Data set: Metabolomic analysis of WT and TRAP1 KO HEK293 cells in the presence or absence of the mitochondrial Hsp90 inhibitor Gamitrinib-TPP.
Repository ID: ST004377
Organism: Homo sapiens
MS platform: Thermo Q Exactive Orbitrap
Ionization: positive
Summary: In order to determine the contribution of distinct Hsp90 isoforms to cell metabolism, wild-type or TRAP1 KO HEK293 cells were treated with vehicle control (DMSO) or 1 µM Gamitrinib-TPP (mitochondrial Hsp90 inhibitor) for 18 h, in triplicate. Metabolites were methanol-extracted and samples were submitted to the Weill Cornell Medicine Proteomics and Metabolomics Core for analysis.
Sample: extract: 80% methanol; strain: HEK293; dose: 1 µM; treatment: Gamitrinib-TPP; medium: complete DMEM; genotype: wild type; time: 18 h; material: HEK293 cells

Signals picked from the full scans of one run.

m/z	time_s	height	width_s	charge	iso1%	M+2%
204.994	473	2.7e4	16	-	-	-
189.970	473	2.0e4	17	-	-	-
366.074	473	1.5e4	14	-	-	-
276.144	474	9.9e4	27	1	17	-
303.065	474	3.1e4	19	-	-	-
325.047	474	2.6e4	17	-	-	-
331.064	476	4.7e4	17	-	-	-
287.088	476	4.7e4	17	-	-	-
334.038	476	2.2e4	18	-	-	-
391.072	476	2.1e4	12	-	-	-
328.114	476	2.0e4	12	-	-	-
202.969	476	1.6e4	19	-	-	-
165.058	476	1.6e4	12	-	-	-
146.060	477	1.1e5	15	-	-	-
132.081	477	4.7e4	14	-	-	-
222.112	477	4.0e4	14	-	-	-
309.069	477	3.9e4	18	-	-	-
170.060	477	3.1e4	17	-	-	-
130.065	477	2.9e4	14	-	-	-
398.099	477	2.5e4	11	-	-	-
206.094	477	2.2e4	17	-	-	-
350.096	477	2.2e4	18	-	-	-
157.076	477	2.0e4	14	-	-	-
289.053	478	5.3e4	18	-	-	-
336.033	478	5.0e4	19	-	-	-
265.035	478	4.8e4	17	-	-	-
150.050	478	4.1e4	11	-	-	-
420.094	478	3.6e4	13	-	-	-
111.092	478	2.0e4	56	-	-	-
244.093	478	1.6e4	12	-	-	-
118.065	478	1.6e4	13	-	-	-
150.052	480	9.3e4	9	-	-	-
234.015	480	6.7e4	18	-	-	-
338.118	480	6.3e4	19	-	-	-
170.118	480	6.3e4	21	-	-	-
144.081	480	4.9e4	17	-	-	-
221.092	480	4.0e4	12	-	-	-
218.092	480	3.2e4	15	-	-	-
414.077	480	2.0e4	10	-	-	-
392.095	480	1.8e4	10	-	-	-
418.037	480	1.6e4	14	-	-	-
235.049	480	1.5e4	6	-	-	-
311.034	481	6.5e4	18	-	-	-
343.060	481	6.1e4	11	-	-	-
206.040	481	4.9e4	13	-	-	-
251.981	481	2.8e4	15	-	-	-
425.063	481	2.5e4	11	-	-	-
175.087	481	1.9e4	11	-	-	-
337.056	481	1.9e4	10	-	-	-
205.105	481	1.8e4	14	-	-	-
132.107	481	1.6e4	9	-	-	-
187.058	481	1.6e4	10	-	-	-
376.117	481	1.6e4	9	-	-	-
269.024	481	1.6e4	13	-	-	-
316.137	482	1.9e5	15	1	18	-
232.049	482	1.5e5	17	1	16	17
151.058	482	1.2e5	13	-	-	-
148.043	482	7.1e4	13	-	-	-
365.055	482	5.0e4	10	-	-	-
366.044	482	4.4e4	14	-	-	-
321.078	482	2.8e4	11	-	-	-
248.026	482	2.1e4	15	-	-	-
207.104	482	2.0e4	5	-	-	-
441.040	482	1.8e4	8	-	-	-
201.123	482	1.6e4	18	-	-	-
213.123	482	1.5e4	27	-	-	-
243.053	482	1.5e4	5	-	-	-
254.031	483	1.8e5	17	-	-	-
203.103	483	5.0e4	13	-	-	-
209.996	483	3.9e4	15	-	-	-
352.011	483	3.6e4	18	-	-	-
279.000	483	3.0e4	18	-	-	-
359.038	483	2.9e4	13	-	-	-
299.986	483	2.7e4	15	-	-	-
256.028	483	2.7e4	18	-	-	-
273.075	483	2.5e4	14	-	-	-
249.988	483	2.2e4	14	-	-	-
270.009	483	2.0e4	15	-	-	-
134.031	483	1.7e4	11	-	-	-
147.053	483	1.5e4	50	-	-	-
147.113	483	1.5e4	9	-	-	-
150.053	485	9.7e4	6	-	-	-
276.025	485	7.6e4	18	-	-	-
295.057	485	3.9e4	15	-	-	-
270.058	485	3.9e4	17	-	-	-
204.134	486	1.4e5	15	1	9	-
176.029	486	2.4e4	17	-	-	-
136.006	486	1.8e4	14	-	-	-
178.134	486	1.7e4	25	-	-	-
337.035	486	1.5e4	11	-	-	-
291.999	486	1.4e4	11	-	-	-
255.032	487	3.4e4	19	-	-	-
334.964	487	2.6e4	17	-	-	-
156.985	487	1.8e4	18	-	-	-
218.936	487	1.8e4	14	-	-	-
314.009	487	1.7e4	18	-	-	-
390.348	487	1.4e4	13	-	-	-
150.977	488	4.8e4	17	-	-	-
304.899	488	1.7e4	21	-	-	-
252.016	490	7.3e4	19	-	-	-
217.006	490	5.6e4	17	-	-	-
158.012	490	4.0e4	147	-	-	-
323.002	490	2.2e4	13	-	-	-
316.954	490	1.9e4	12	-	-	-
250.982	490	1.7e4	17	-	-	-
383.011	490	1.5e4	14	-	-	-
292.992	491	6.6e4	18	-	-	-
188.054	491	5.4e4	32	-	-	-
195.011	491	4.0e4	21	-	-	-
389.028	491	2.3e4	15	-	-	-
236.038	492	2.5e5	18	1	11	14
277.014	492	1.3e5	21	1	13	14
166.072	492	9.6e4	17	-	-	-
307.025	492	7.0e4	14	1	22	-
174.995	492	2.0e4	17	-	-	-
276.126	492	1.7e4	9	-	-	-
278.903	492	1.5e4	22	-	-	-
359.017	494	4.4e4	17	-	-	-
216.993	494	2.2e4	19	-	-	-
317.007	494	1.9e4	17	-	-	-
374.994	494	1.8e4	10	-	-	-
165.058	494	1.6e4	14	-	-	-
361.992	494	1.5e4	8	-	-	-
235.004	495	2.9e4	18	-	-	-
279.989	495	2.4e4	12	-	-	-
237.979	495	1.9e4	48	-	-	-
148.097	496	1.1e5	22	-	-	-
218.034	496	2.8e4	52	-	-	-
353.001	496	2.4e4	13	-	-	-
286.943	498	1.8e4	18	-	-	-
228.098	498	1.7e4	17	-	-	-
278.956	498	1.5e4	20	-	-	-
209.052	499	4.6e4	22	-	-	-
147.959	499	3.9e4	18	-	-	-
331.982	499	2.5e4	11	-	-	-
232.937	499	1.9e4	14	-	-	-
203.139	499	1.8e4	16	-	-	-
173.078	499	1.7e4	13	-	-	-
347.958	499	1.6e4	13	-	-	-
262.982	500	1.2e5	18	-	-	-
148.993	500	1.2e5	26	-	-	-
208.025	500	4.2e4	22	-	-	-
286.996	500	2.8e4	12	-	-	-
266.006	500	2.6e4	20	-	-	-
220.971	500	2.4e4	14	-	-	-
302.974	500	2.1e4	20	-	-	-
160.133	500	2.1e4	20	-	-	-
204.994	500	2.0e4	17	-	-	-
288.030	500	1.9e4	9	-	-	-
249.978	500	1.8e4	13	-	-	-
444.894	500	1.7e4	18	-	-	-
329.007	502	7.9e4	16	1	17	16
189.970	502	7.1e4	18	-	-	-
225.029	502	7.0e4	22	-	-	-
224.980	502	3.5e4	18	-	-	-
229.962	502	3.1e4	18	-	-	-
304.008	502	2.8e4	14	-	-	-
344.984	502	2.8e4	18	-	-	-
213.931	502	2.7e4	17	-	-	-
270.965	502	2.2e4	12	-	-	-
323.040	502	1.8e4	18	-	-	-
364.016	502	1.5e4	12	-	-	-
163.933	502	1.5e4	14	-	-	-
265.956	503	3.1e4	16	-	-	-
164.930	503	1.8e4	22	-	-	-
239.019	503	1.7e4	18	-	-	-
165.058	504	1.8e4	9	-	-	-
319.055	504	1.6e4	17	-	-	-
224.128	506	1.2e5	17	-	-	-
192.945	506	6.5e4	20	-	-	-
165.926	506	2.5e4	22	-	-	-
307.036	506	2.3e4	7	-	-	-
184.003	506	2.1e4	21	-	-	-
208.918	506	2.0e4	16	-	-	-
407.888	506	1.9e4	18	-	-	-
240.109	506	1.6e4	12	-	-	-
181.020	506	1.6e4	27	-	-	-
107.967	507	2.2e5	26	-	-	-
304.062	507	9.1e4	10	1	16	-
247.028	507	5.7e4	9	-	-	-
123.941	507	4.8e4	23	-	-	-
202.043	507	4.4e4	10	-	-	-
320.039	507	4.0e4	12	-	-	-
266.060	507	2.9e4	9	-	-	-
386.065	507	2.9e4	8	-	-	-
282.080	507	2.4e4	11	-	-	-
380.048	507	2.1e4	5	-	-	-
168.077	507	1.9e4	17	-	-	-
244.053	508	5.5e4	10	-	-	-
260.098	508	2.2e4	9	-	-	-
377.096	508	2.0e4	5	-	-	-
287.020	508	1.6e4	6	-	-	-
263.085	509	2.2e5	12	1	13	13
279.063	509	9.0e4	12	-	-	-
361.120	509	4.2e4	9	-	-	-
217.118	509	3.9e4	13	-	-	-
320.143	509	2.6e4	8	-	-	-
244.078	509	2.5e4	18	-	-	-
301.111	509	2.1e4	5	-	-	-
262.091	509	2.1e4	9	-	-	-
183.025	509	1.8e4	58	-	-	-
241.103	511	1.8e5	15	1	12	18
194.118	511	1.7e5	274	-	-	-
118.083	511	1.3e5	15	-	-	-
187.108	511	1.2e5	15	-	-	-
261.069	511	6.8e4	24	-	-	-
118.080	511	6.6e4	5	-	-	-
245.012	511	6.0e4	9	-	-	-
394.180	511	5.1e4	8	-	-	-
178.024	511	4.4e4	15	-	-	-
337.122	511	4.0e4	9	-	-	-
200.027	511	3.7e4	10	-	-	-
314.139	511	3.6e4	9	-	-	-
242.037	511	3.3e4	16	-	-	-
334.105	511	2.9e4	8	-	-	-
302.046	511	2.9e4	9	-	-	-
416.161	511	2.8e4	5	-	-	-
353.099	511	2.7e4	8	-	-	-
359.104	511	2.5e4	6	-	-	-
241.085	511	2.3e4	18	-	-	-
336.120	511	2.3e4	9	-	-	-
220.043	511	2.2e4	20	-	-	-
258.083	511	2.1e4	13	-	-	-
375.081	511	1.9e4	5	-	-	-
374.213	511	1.9e4	8	-	-	-
198.087	512	6.4e4	15	-	-	-
312.123	512	5.8e4	10	-	-	-
299.095	512	4.6e4	8	-	-	-
277.047	512	4.4e4	25	-	-	-
175.119	512	3.0e4	23	-	-	-
317.155	512	2.8e4	6	-	-	-
331.117	512	2.3e4	9	-	-	-
98.975	512	2.3e4	119	-	-	-
386.159	512	2.3e4	11	-	-	-
318.128	512	2.1e4	8	-	-	-
373.083	512	1.8e4	23	-	-	-
143.107	512	1.6e4	57	-	-	-
258.991	513	1.5e5	12	-	-	-
255.065	513	1.4e5	20	-	-	-
186.087	513	9.1e4	14	-	-	-
257.081	513	5.2e4	15	-	-	-
372.198	513	4.2e4	10	-	-	-
392.164	513	3.8e4	8	-	-	-
263.061	513	3.7e4	11	-	-	-
315.140	513	3.5e4	11	-	-	-
297.080	513	3.2e4	9	-	-	-
396.036	513	3.0e4	6	-	-	-
313.075	513	3.0e4	8	-	-	-
348.084	513	2.9e4	10	-	-	-
246.108	513	2.7e4	14	-	-	-
219.019	513	2.6e4	19	-	-	-
313.125	513	2.5e4	14	-	-	-
430.141	513	2.4e4	6	-	-	-
153.065	513	1.7e4	52	-	-	-
138.053	514	1.5e5	15	-	-	-
159.113	514	1.2e5	15	-	-	-
428.125	514	4.7e4	7	-	-	-
370.182	514	4.3e4	9	-	-	-
410.015	514	4.1e4	16	-	-	-
96.081	514	4.0e4	14	-	-	-
408.159	514	3.3e4	9	-	-	-
200.049	514	3.0e4	21	-	-	-
386.177	514	2.9e4	10	-	-	-
374.054	514	2.9e4	12	-	-	-
442.087	514	2.6e4	11	-	-	-
351.101	514	2.5e4	12	-	-	-
164.136	514	2.1e4	137	-	-	-
241.079	516	1.6e5	14	-	-	-
219.098	516	1.5e5	15	-	-	-
406.143	516	1.1e5	11	1	30	18
116.079	516	8.2e4	14	-	-	-
426.109	516	5.5e4	14	-	-	-
332.106	516	4.5e4	15	-	-	-
422.120	516	3.8e4	11	-	-	-
426.122	516	2.9e4	10	-	-	-
385.101	516	2.9e4	18	-	-	-
334.161	516	2.8e4	11	-	-	-
310.125	516	2.7e4	14	-	-	-
253.116	516	2.6e4	6	-	-	-
274.965	516	2.4e4	20	-	-	-
257.053	516	2.3e4	9	-	-	-
109.076	516	2.1e4	83	-	-	-
368.167	516	1.9e4	10	-	-	-
122.060	516	1.9e4	129	-	-	-
327.033	516	1.6e4	12	-	-	-
239.088	517	1.9e5	18	1	14	-
404.128	517	1.6e5	11	1	28	15
118.082	517	1.5e5	14	-	-	-
156.102	517	1.3e5	16	-	-	-
324.086	517	1.2e5	12	-	-	-
327.158	517	9.5e4	15	-	-	-
384.161	517	8.5e4	10	1	27	-
398.123	517	8.4e4	11	-	-	-
404.140	517	8.3e4	12	-	-	-
326.102	517	8.3e4	12	-	-	-
154.026	517	6.7e4	11	-	-	-
329.119	517	5.1e4	12	-	-	-
185.021	517	4.9e4	168	-	-	-
571.129	517	4.1e4	9	-	-	-
198.061	517	3.9e4	16	-	-	-
400.139	517	3.6e4	7	-	-	-
214.039	517	3.5e4	18	-	-	-
94.045	517	3.3e4	33	-	-	-
151.087	517	2.7e4	152	-	-	-
306.081	517	2.7e4	11	-	-	-
577.134	517	2.5e4	7	-	-	-
365.063	517	2.5e4	15	-	-	-
200.997	517	2.1e4	110	-	-	-
194.048	517	2.1e4	12	-	-	-
115.050	517	1.9e4	6	-	-	-
311.059	518	1.6e5	18	-	-	-
382.146	518	1.4e5	11	1	31	21
250.051	518	1.4e5	18	-	-	-
308.109	518	7.4e4	14	-	-	-
176.008	518	6.3e4	16	-	-	-
420.123	518	5.7e4	12	-	-	-
591.112	518	4.8e4	11	-	-	-
700.172	518	3.2e4	7	-	-	-
451.952	518	2.6e4	20	-	-	-
157.097	519	2.0e5	12	-	-	-
189.988	519	1.3e5	18	-	-	-
192.074	519	9.3e4	14	-	-	-
231.134	519	8.4e4	12	-	-	-
462.084	519	7.6e4	12	-	-	-
627.087	519	7.4e4	11	1	31	-
190.107	519	5.3e4	19	-	-	-
201.061	519	4.9e4	15	-	-	-
118.093	519	3.7e4	14	-	-	-
412.102	519	3.6e4	10	-	-	-
398.140	519	3.6e4	11	-	-	-
235.080	519	2.3e4	19	-	-	-
338.014	519	2.2e4	11	-	-	-
310.107	519	1.9e4	16	-	-	-
127.075	519	1.8e4	20	-	-	-
569.131	521	1.3e5	10	1	27	-
289.077	521	1.2e5	12	-	-	-
440.101	521	1.1e5	11	1	19	30
605.092	521	8.2e4	11	1	36	40
269.044	521	7.7e4	19	-	-	-
239.106	521	7.5e4	23	-	-	-
434.084	521	6.4e4	11	-	-	-
533.170	521	5.7e4	10	1	26	-
143.082	521	5.3e4	42	-	-	-
549.148	521	5.3e4	10	-	-	-
440.088	521	4.2e4	14	1	37	-
382.109	521	3.2e4	11	-	-	-
110.060	521	2.9e4	169	-	-	-
448.064	521	2.7e4	10	-	-	-
756.116	521	2.4e4	6	-	-	-
230.186	521	2.4e4	16	-	-	-
758.115	521	2.2e4	5	-	-	-
245.149	521	2.2e4	10	-	-	-
105.996	521	1.5e4	19	-	-	-
215.040	522	2.6e5	16	1	10	-
476.063	522	1.2e5	12	1	15	-
253.067	522	1.2e5	19	1	13	-
341.012	522	1.1e5	16	-	-	-
294.093	522	8.9e4	19	-	-	-
418.107	522	6.9e4	14	1	45	71
396.125	522	6.6e4	12	1	30	-
327.104	522	5.3e4	15	-	-	-
152.071	522	4.5e4	134	-	-	-
454.082	522	4.4e4	10	-	-	-
585.108	522	4.0e4	11	-	-	-
621.069	522	3.9e4	9	-	-	-
116.080	522	3.8e4	19	-	-	-
310.071	522	3.7e4	19	-	-	-
341.083	522	3.7e4	10	-	-	-
346.068	522	3.4e4	19	-	-	-
319.030	522	2.7e4	13	-	-	-
241.155	522	2.7e4	18	-	-	-
492.036	522	2.5e4	10	-	-	-
456.065	522	2.3e4	14	-	-	-
171.090	522	2.3e4	16	-	-	-
382.997	522	2.2e4	18	-	-	-
772.094	522	2.1e4	6	-	-	-
387.044	522	1.8e4	19	-	-	-
271.078	522	1.6e4	20	-	-	-
102.066	522	1.5e4	10	-	-	-
130.050	523	1.9e5	20	-	-	-
338.066	523	4.2e4	13	-	-	-
330.091	523	3.8e4	18	-	-	-
373.975	523	3.7e4	21	-	-	-
432.086	523	2.8e4	11	-	-	-
547.150	523	2.6e4	7	-	-	-
272.185	523	1.8e4	23	-	-	-
75.100	523	1.6e4	8	-	-	-
203.139	524	1.2e5	14	-	-	-
158.092	524	9.6e4	14	-	-	-
360.048	524	6.5e4	16	-	-	-
371.067	524	3.0e4	15	-	-	-
349.086	524	2.8e4	18	-	-	-
261.088	524	2.1e4	19	-	-	-
149.117	524	1.7e4	57	-	-	-
248.170	524	1.7e4	31	-	-	-
150.128	524	1.5e4	22	-	-	-
344.070	526	9.0e4	15	-	-	-
262.128	526	7.5e4	20	-	-	-
282.120	526	5.3e4	18	-	-	-
401.024	527	2.6e4	9	-	-	-
